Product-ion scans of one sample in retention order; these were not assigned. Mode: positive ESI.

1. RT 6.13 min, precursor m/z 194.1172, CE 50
[58.0650,20] / [97.8545,11] / [107.0495,29] / [135.0437,100] /
[194.1178,52]

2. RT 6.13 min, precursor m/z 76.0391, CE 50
[63.2423,88] / [76.0396,100]

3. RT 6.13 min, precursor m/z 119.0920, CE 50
[58.0650,4] / [59.0685,6] / [59.0729,9] / [60.0762,12] /
[119.0898,100]

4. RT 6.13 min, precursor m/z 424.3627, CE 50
[52.3903,72] / [57.2344,83] / [89.0601,97] / [242.6615,100] /
[319.8629,88]

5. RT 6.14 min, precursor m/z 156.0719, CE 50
[40.0323,4] / [60.0565,100] / [63.0173,55] / [77.0276,10] /
[78.0672,5] / [89.0549,4] / [91.0399,10] / [107.0656,19] /
[109.0633,48] / [116.9166,3] / [121.9995,4] / [138.0488,34]

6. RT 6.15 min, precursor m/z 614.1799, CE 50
[71.0395,17] / [94.1246,22] / [177.8952,21] / [347.3588,24] /
[480.1205,26] / [495.1494,67] / [496.1546,96] / [555.1674,96] /
[614.1761,100]

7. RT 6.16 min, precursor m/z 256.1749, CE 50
[70.5064,100]

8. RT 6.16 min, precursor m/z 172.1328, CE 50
[47.1541,44] / [56.8181,57] / [88.1530,52] / [93.4105,51] /
[109.1015,60] / [126.1006,93] / [162.3673,56] / [172.1349,100]

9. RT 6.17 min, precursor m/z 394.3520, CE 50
[54.7382,94] / [66.7800,82] / [77.7402,100] / [244.0833,85] /
[285.8259,94]

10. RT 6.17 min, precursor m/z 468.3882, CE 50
[53.1834,100] / [79.2966,76] / [79.3026,100] / [115.5388,79] /
[258.7048,84] / [375.1338,84]

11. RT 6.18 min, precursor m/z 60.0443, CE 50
[42.0338,2] / [43.0178,34] / [43.0290,18] / [60.0443,100]

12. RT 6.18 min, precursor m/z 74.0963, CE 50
[72.3204,100]

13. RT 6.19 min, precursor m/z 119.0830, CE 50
[42.9185,6] / [58.0650,47] / [59.0684,42] / [59.0729,71] /
[60.0762,100]

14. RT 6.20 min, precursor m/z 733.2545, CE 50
[214.0871,16] / [497.1406,24] / [498.1482,45] / [557.1634,71] /
[616.1701,100]

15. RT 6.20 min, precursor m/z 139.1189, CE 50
[70.0653,10] / [92.1099,38] / [117.9272,7] / [121.0395,7] /
[139.1228,100]

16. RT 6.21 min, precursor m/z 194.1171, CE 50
[44.9931,8] / [58.0651,30] / [107.0494,22] / [135.0437,100] /
[194.1170,52]

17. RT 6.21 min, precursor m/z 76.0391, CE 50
[70.8586,100]

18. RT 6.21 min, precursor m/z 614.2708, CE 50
[95.1026,21] / [495.1475,47] / [496.1537,86] / [555.1705,100] /
[610.7803,18]

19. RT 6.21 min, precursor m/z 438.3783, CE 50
[70.6249,81] / [102.1617,100] / [120.7584,79] / [140.3869,85]

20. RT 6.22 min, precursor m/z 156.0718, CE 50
[60.0565,100] / [63.0173,56] / [77.0275,10] / [78.0670,5] /
[91.0397,9] / [107.0652,13] / [109.0631,46] / [138.0486,30] /
[156.0726,7]

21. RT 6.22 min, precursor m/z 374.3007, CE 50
[63.3993,83] / [67.4411,73] / [122.2555,100] / [225.9048,84]

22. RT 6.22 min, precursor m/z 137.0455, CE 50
[66.5494,8] / [99.6540,11] / [106.5781,10] / [106.5912,9] /
[135.1609,10] / [137.0458,100]

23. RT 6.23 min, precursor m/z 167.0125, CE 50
[41.5560,91] / [41.7738,90] / [43.7964,87] / [57.4083,94] /
[84.9600,92] / [131.0268,100]

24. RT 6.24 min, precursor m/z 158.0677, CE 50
[49.9856,42] / [60.0566,100] / [65.0130,51] / [67.6801,40] /
[90.4079,47] / [107.3713,38] / [110.6608,47]

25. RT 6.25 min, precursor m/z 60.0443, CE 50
[42.0337,2] / [43.0178,38] / [43.0290,25] / [60.0443,100]

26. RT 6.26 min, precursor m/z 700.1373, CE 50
[128.3872,72] / [159.0897,100] / [183.2135,89] / [439.5769,77]

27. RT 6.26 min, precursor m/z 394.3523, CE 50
[80.8800,100] / [157.0650,80] / [216.8652,83] / [223.2504,98] /
[281.9401,96]

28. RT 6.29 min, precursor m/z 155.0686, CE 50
[59.0596,100] / [69.1925,92] / [85.3857,95] / [116.1182,84] /
[120.7823,82]

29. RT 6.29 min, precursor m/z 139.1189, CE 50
[53.0023,5] / [92.1099,28] / [98.0967,7] / [111.0921,9] /
[121.0398,6] / [139.1228,100]

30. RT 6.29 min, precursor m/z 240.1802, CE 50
[55.9687,96] / [66.9776,86] / [177.1134,100] / [199.9592,88]

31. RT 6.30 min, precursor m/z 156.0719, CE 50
[60.0565,100] / [63.0173,57] / [77.0274,9] / [78.0672,4] /
[89.0549,3] / [91.0399,10] / [107.0653,13] / [109.0632,51] /
[111.0919,4] / [138.0483,31] / [156.0723,9]

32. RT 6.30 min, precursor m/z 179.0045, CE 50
[41.3797,22] / [41.7615,19] / [67.1419,21] / [119.9917,63] /
[179.0044,100]

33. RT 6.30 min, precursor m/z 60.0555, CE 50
[42.0338,3] / [43.0178,34] / [43.0290,16] / [60.0555,100]

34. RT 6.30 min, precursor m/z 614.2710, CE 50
[481.1256,16] / [495.1473,57] / [496.1547,100] / [517.5506,17] /
[555.1685,80]

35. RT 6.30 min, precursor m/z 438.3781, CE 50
[89.0595,100] / [118.6997,80] / [137.3793,68] / [155.8281,78] /
[158.5457,81] / [303.4236,80]

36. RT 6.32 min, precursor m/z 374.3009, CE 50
[68.3668,89] / [107.2214,94] / [184.8625,92] / [336.8080,100]

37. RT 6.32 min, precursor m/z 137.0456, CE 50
[78.0826,10] / [81.8849,13] / [104.8462,10] / [119.0343,12] /
[137.0460,100]

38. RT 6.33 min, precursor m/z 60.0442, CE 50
[42.0337,3] / [43.0178,37] / [43.0290,11] / [60.0443,100]

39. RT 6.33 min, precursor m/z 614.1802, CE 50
[78.9122,25] / [103.9558,19] / [109.0832,20] / [197.1541,21] /
[495.1531,38] / [496.1559,87] / [555.1691,68] / [614.1827,100]

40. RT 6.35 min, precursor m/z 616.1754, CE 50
[467.0978,3] / [468.1016,6] / [471.1232,3] / [482.1178,9] /
[483.1254,15] / [496.1345,4] / [497.1418,51] / [498.1497,84] /
[557.1624,81] / [616.1757,100]

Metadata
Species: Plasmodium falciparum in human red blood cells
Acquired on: Thermo Orbitrap Exploris 240
Sample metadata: strain: PfD7-GFP; material: red blood cells; treatment: vehicle (DMSO); health: infected; time: 12 h; chromatography: HILIC; Atlantis Premier BEH Z-HILIC (100 x 2.1mm, 1.7um)
Data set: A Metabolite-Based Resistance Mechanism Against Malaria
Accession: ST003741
